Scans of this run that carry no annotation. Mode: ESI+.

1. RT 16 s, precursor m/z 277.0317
strong (>30%): 277.031
medium (5-30%): 85.030 127.039 130.051 130.085 144.101 145.053 145.099 152.985 160.093 167.021 185.045 189.004 191.034 208.029 208.988 212.105 256.015 259.081 272.024 275.062 275.125

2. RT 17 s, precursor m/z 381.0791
strong (>30%): 381.078
medium (5-30%): 116.068 379.135
weak (<5%): 115.019 115.090 145.099 154.033 187.033 197.043 201.019 207.065 211.039 219.022 264.062 281.040 287.067 287.098 294.070 298.091 312.111 337.066 339.069

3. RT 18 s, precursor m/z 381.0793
strong (>30%): 381.079
medium (5-30%): 116.069 379.138
weak (<5%): 127.037 147.051 161.023 185.033 193.034 203.052 222.058 248.092 263.057 270.039 279.074 283.058 284.064 291.088 293.078 318.079 328.024 337.067 379.061

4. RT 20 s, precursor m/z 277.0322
strong (>30%): 277.031
medium (5-30%): 85.029 139.039 148.058 152.985 163.061 165.015 175.028 178.017 181.096 183.012 193.013 194.033 210.027 213.049 214.997 220.039 226.050 234.057 243.056 244.041 260.127

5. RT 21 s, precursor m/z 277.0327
strong (>30%): 277.029
medium (5-30%): 116.071 130.046 148.013 155.007 169.089 176.994 177.022 177.054 182.032 188.970 196.069 203.022 205.066 215.006 224.230 229.045 229.978 231.047 250.059 267.012 275.105

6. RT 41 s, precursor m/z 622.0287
strong (>30%): 622.031
medium (5-30%): 147.046 190.866 204.975 242.911 289.944 311.944 322.038 331.949 336.950 337.100 377.046 391.976 393.974 397.937 415.955 514.969 540.004 543.534 557.983 558.015 602.029

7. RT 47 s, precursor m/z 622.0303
strong (>30%): 622.030
medium (5-30%): 131.957 144.956 182.973 207.965 208.951 212.915 214.934 265.941 286.899 289.944 309.936 336.961 398.951 407.925 410.987 455.934 491.962 495.087 527.521 576.857 618.258

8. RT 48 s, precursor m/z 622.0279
strong (>30%): 622.028
medium (5-30%): 112.010 168.970 187.023 205.922 225.948 226.917 246.920 247.938 274.931 281.982 297.051 303.103 366.856 389.961 393.966 413.974 423.438 460.955 490.999 508.128 570.957

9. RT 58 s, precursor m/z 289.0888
strong (>30%): 289.089
medium (5-30%): 97.023 127.039 128.070 143.031 147.039 147.954 156.989 157.980 171.139 181.978 184.126 189.024 200.029 231.054 243.050 244.050 245.928 263.016 264.897 267.002 287.107

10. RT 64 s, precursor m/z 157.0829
strong (>30%): 157.082
medium (5-30%): 99.044 105.978 107.993 109.957 115.969 128.944 143.006 144.136 146.958 150.968

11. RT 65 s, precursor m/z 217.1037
strong (>30%): 217.103
medium (5-30%): 123.037 150.953 157.081 188.967 209.021

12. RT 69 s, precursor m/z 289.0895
strong (>30%): 289.088
medium (5-30%): 81.032 91.052 105.028 126.068 127.040 129.043 147.043 155.949 172.004 172.977 174.061 176.035 177.048 186.111 196.023 200.037 201.127 239.066 243.045 258.860 271.086

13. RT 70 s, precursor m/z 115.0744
strong (>30%): 115.074
medium (5-30%): 97.064

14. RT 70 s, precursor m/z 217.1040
strong (>30%): 217.104
medium (5-30%): 84.959 96.087 129.013 147.008 157.084 175.026 192.996 209.025
weak (<5%): 132.978

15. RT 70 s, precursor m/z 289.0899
strong (>30%): 289.090
medium (5-30%): 113.965 127.040 145.049 153.051 154.939 156.063 157.086 158.993 160.997 174.971 197.006 243.053 287.079
weak (<5%): 158.077

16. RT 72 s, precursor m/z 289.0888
strong (>30%): 289.088
medium (5-30%): 109.031 114.966 127.042 130.048 147.039 177.052 207.015 213.117 215.057 221.034 227.011 243.047 261.101 261.152
weak (<5%): 165.062 198.016 209.926 217.007 228.032 244.047 245.946

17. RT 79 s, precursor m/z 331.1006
strong (>30%): 331.100
medium (5-30%): 137.060 147.042 149.059 287.107
weak (<5%): 86.092 120.082 130.017 151.121 154.963 160.137 177.054 221.004 227.053 235.024 237.030 243.086 243.134 267.004 269.111 281.071 285.979

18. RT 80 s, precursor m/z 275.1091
strong (>30%): 275.109
medium (5-30%): 98.972 114.088 117.939 145.008 147.042 153.056 170.973 190.113 192.995 211.929 223.015 231.018
weak (<5%): 85.085 136.071 177.053

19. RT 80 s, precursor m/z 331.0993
strong (>30%): 331.101
medium (5-30%): 149.060 287.112
weak (<5%): 95.085 105.033 120.063 128.983 145.053 148.034 169.048 169.122 173.056 192.034 203.149 223.050 262.117 269.033 270.048 271.054 305.994 311.110 321.400

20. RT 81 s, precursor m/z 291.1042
strong (>30%): 127.039 231.049
medium (5-30%): 81.033 82.035 85.026 97.030 98.976 99.042 109.029 127.093 129.019 129.044 145.047 189.041 213.038 229.852
weak (<5%): 127.151 128.041 206.959 238.054 289.082 289.154

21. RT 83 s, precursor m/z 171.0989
strong (>30%): 171.101
medium (5-30%): 107.948 124.090 125.091 125.985 146.166 153.089 161.005

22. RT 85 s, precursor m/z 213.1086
strong (>30%): 213.109
medium (5-30%): 130.941 147.041 153.056 172.950 190.957 197.116 200.031

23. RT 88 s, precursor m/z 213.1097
strong (>30%): 213.108
medium (5-30%): 109.028 121.050 147.048 162.003 173.983 195.116 196.127 207.064

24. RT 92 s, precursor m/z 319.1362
strong (>30%): 171.101 319.134
medium (5-30%): 141.056 143.004 170.959 247.089 255.161 261.132 264.138 276.110 313.373 316.961 317.114 317.155
weak (<5%): 191.962

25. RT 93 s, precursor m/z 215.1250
strong (>30%): 215.126
medium (5-30%): 213.046
weak (<5%): 111.040 154.974 191.955 197.155 208.818 210.979 213.107

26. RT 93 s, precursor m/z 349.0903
strong (>30%): 349.095
medium (5-30%): 90.051 93.061 128.036 141.086 145.044 162.982 171.094 223.084 223.995 233.980 253.071 258.118 264.332 272.084 289.147 301.076 303.049 347.133 347.202

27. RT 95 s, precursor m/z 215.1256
strong (>30%): 215.124
weak (<5%): 179.109 213.108

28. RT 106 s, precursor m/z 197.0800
strong (>30%): 137.060 179.072 197.083
medium (5-30%): 109.103 119.083 132.955 155.973 173.982

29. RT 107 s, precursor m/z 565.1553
strong (>30%): 313.070 433.116 565.160
medium (5-30%): 147.047 283.062 284.064 295.058 297.081 314.078 319.116 337.043 337.073 338.064 379.083 397.089 415.091 434.114
weak (<5%): 121.036 177.023 299.182 323.090 361.040

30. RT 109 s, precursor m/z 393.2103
strong (>30%): 393.212
medium (5-30%): 98.970 193.017 202.012 241.082 249.065 260.981 271.037 318.115 365.033 375.034 391.189
weak (<5%): 277.102 284.031 304.049 322.138 351.218

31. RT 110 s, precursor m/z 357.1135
strong (>30%): 147.044 357.116
medium (5-30%): 119.048 120.045 120.088 121.065 137.056 148.045 148.085 177.055 179.056 179.079 189.042 191.064 203.064 209.072 221.074 281.095 283.940 299.079 349.096 355.107

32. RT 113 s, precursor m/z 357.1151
strong (>30%): 147.043 357.114
medium (5-30%): 103.008 118.067 119.045 137.056 161.059 163.080 171.110 187.076 197.084 202.042 203.072 213.110 221.086 233.084 241.983 263.085 275.084 287.084 313.129 326.090

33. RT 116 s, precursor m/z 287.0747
strong (>30%): 156.011 287.075
medium (5-30%): 148.023 153.088 157.003 158.011 172.074 175.042 177.053 179.070 185.003 185.080 187.025 208.060 217.066 219.001 219.088 223.033 240.024 241.072 246.867 265.096

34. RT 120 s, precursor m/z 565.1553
strong (>30%): 283.053 284.063 313.068 337.070 415.102 433.118 565.159
medium (5-30%): 103.054 170.989 213.046 258.063 269.045 279.120 309.075 314.070 323.088 343.076 349.069 397.096 416.107 434.118 445.130

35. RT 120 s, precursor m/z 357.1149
strong (>30%): 357.116
medium (5-30%): 80.949 119.039 130.057 147.046 148.046 165.055 209.075 309.107 309.183 313.122 341.211 355.175
weak (<5%): 117.032 130.080 212.128 219.018 287.037 305.096 315.988 321.132 350.763

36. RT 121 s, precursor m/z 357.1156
strong (>30%): 357.115
medium (5-30%): 147.048 271.135 313.123
weak (<5%): 91.052 148.049 158.076 185.114 186.068 199.125 224.085 230.008 255.042 266.090 269.013 287.040 295.116 297.076 305.086 307.079 314.124 355.163

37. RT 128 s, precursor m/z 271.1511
strong (>30%): 271.151
medium (5-30%): 110.975 128.961 174.986 192.998 207.050 217.003 229.061 239.079 246.048 248.972 249.002 265.095 269.138
weak (<5%): 261.106

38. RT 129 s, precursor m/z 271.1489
strong (>30%): 271.153
medium (5-30%): 109.027 116.072 133.027 181.060 191.146 211.007 229.072 230.984 248.095
weak (<5%): 167.099 187.111

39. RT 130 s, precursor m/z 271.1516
strong (>30%): 271.152
medium (5-30%): 151.038 158.995 169.083 179.110 183.069 219.091 229.085 232.049 242.097
weak (<5%): 192.993 231.983 267.004

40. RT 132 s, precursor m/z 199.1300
strong (>30%): 199.129
medium (5-30%): 107.085 109.101 111.046 123.074 128.949 158.963 163.111 174.984 176.975 177.955

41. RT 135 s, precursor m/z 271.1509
strong (>30%): 271.152
medium (5-30%): 211.056 219.054 220.087 229.077 248.992

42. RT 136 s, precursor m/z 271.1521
strong (>30%): 271.150
medium (5-30%): 108.042 133.058 159.000 185.075 234.990 236.996
weak (<5%): 123.078 233.092 241.048 247.995 259.083 265.070

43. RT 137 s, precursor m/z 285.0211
strong (>30%): 156.010 285.023
medium (5-30%): 81.034 92.051 108.042 157.010 157.984 167.087 197.115 206.994 234.014 245.043

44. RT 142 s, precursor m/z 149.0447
strong (>30%): 149.045
medium (5-30%): 75.024 133.015

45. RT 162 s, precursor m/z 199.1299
strong (>30%): 199.130
medium (5-30%): 81.069 93.069 123.075 125.086 136.951 140.959 146.969 155.979 163.111 181.124 187.000
weak (<5%): 128.943

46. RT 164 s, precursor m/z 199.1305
strong (>30%): 199.131
medium (5-30%): 96.090 123.077 158.960 161.028 176.968
weak (<5%): 85.068 118.945 149.975 155.969 159.969 181.125

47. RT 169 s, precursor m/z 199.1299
strong (>30%): 199.130
medium (5-30%): 141.090
weak (<5%): 117.932 123.079 127.073 128.949 147.047 159.941 169.949 177.967 181.149 183.106

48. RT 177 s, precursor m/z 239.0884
strong (>30%): 239.088
medium (5-30%): 147.044 148.047 207.013
weak (<5%): 124.093 133.085 161.976 175.002 175.026 176.077 178.089 189.005 220.006 221.161 221.178 230.025

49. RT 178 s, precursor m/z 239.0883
strong (>30%): 239.086
medium (5-30%): 83.050 117.089 119.046 120.048 127.064 166.091 173.050 180.091 207.018 212.969
weak (<5%): 145.123 159.112 180.988

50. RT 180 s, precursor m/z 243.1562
strong (>30%): 243.157
medium (5-30%): 137.052 241.139
weak (<5%): 147.112 238.086

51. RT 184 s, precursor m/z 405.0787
strong (>30%): 177.056 199.037 229.030
medium (5-30%): 117.032 145.025 147.043 149.059 178.036 181.039 189.008 200.039 218.969 230.036 231.043 234.072 283.123 290.051 355.056 367.042 371.174
weak (<5%): 119.045 249.072

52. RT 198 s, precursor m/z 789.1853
strong (>30%): 789.190
medium (5-30%): 127.034 185.042 198.938 243.023 257.051 271.082 311.079 317.068 329.086 335.049 338.034 339.047 357.009 409.043 411.123 429.129 473.129 584.678 615.122 661.119 727.542

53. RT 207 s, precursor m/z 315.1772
strong (>30%): 315.182
medium (5-30%): 149.059 239.105 257.152
weak (<5%): 147.047 255.146 271.031 277.070 313.154

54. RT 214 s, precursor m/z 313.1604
strong (>30%): 313.161
medium (5-30%): 105.070 140.985 149.062 209.073 229.071 231.091 257.101 260.836 292.050 310.946 311.172

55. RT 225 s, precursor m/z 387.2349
strong (>30%): 387.234
medium (5-30%): 145.039 213.151
weak (<5%): 91.053 135.081 162.966 298.092 357.016

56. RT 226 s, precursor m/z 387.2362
strong (>30%): 387.233
medium (5-30%): 89.055 147.042 209.115 287.118 336.121 349.240 385.216
weak (<5%): 151.019 207.034 255.012 299.072 301.075 353.219 385.255

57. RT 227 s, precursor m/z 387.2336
strong (>30%): 387.236
medium (5-30%): 319.916 324.064
weak (<5%): 223.134 282.050 385.227

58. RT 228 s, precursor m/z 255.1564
strong (>30%): 255.157
weak (<5%): 95.052 107.083 119.018 120.091 121.060 123.039 149.094 149.133 154.123 156.009 160.152 161.100 177.111 178.132 213.107

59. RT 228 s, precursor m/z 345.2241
strong (>30%): 345.228
medium (5-30%): 115.077 343.172 343.209
weak (<5%): 110.034 127.066 173.037 189.056 199.063 201.041 205.955 212.891 255.096 302.964 305.056 314.023

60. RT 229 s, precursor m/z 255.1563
strong (>30%): 255.158
weak (<5%): 130.022 131.958 158.998 163.978 177.132 197.145 201.122 208.997 209.152 237.016 243.099 253.139

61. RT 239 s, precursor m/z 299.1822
strong (>30%): 299.185
medium (5-30%): 151.031 190.012 245.222 271.097 274.989 287.301 297.144
weak (<5%): 200.105 286.098

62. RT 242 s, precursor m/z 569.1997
strong (>30%): 569.206
medium (5-30%): 157.093 181.053 184.071 251.161 252.078 267.209 295.190 306.149 307.163 309.179 316.111 318.161 346.139 353.136 388.171 393.171 411.194 416.121 460.565 480.203 509.165

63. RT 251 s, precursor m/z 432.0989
strong (>30%): 207.064 229.047
medium (5-30%): 192.040 208.065 230.048 244.051 247.057 253.055 338.072
weak (<5%): 149.071 160.993 163.037 203.054 206.053 232.044 241.122 254.059 315.388 347.075 425.141 432.101

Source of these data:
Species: Citrus medica
Instrument: maXis 4G
Material: leaf
Extract: ethanol
Strain: Citron
Title: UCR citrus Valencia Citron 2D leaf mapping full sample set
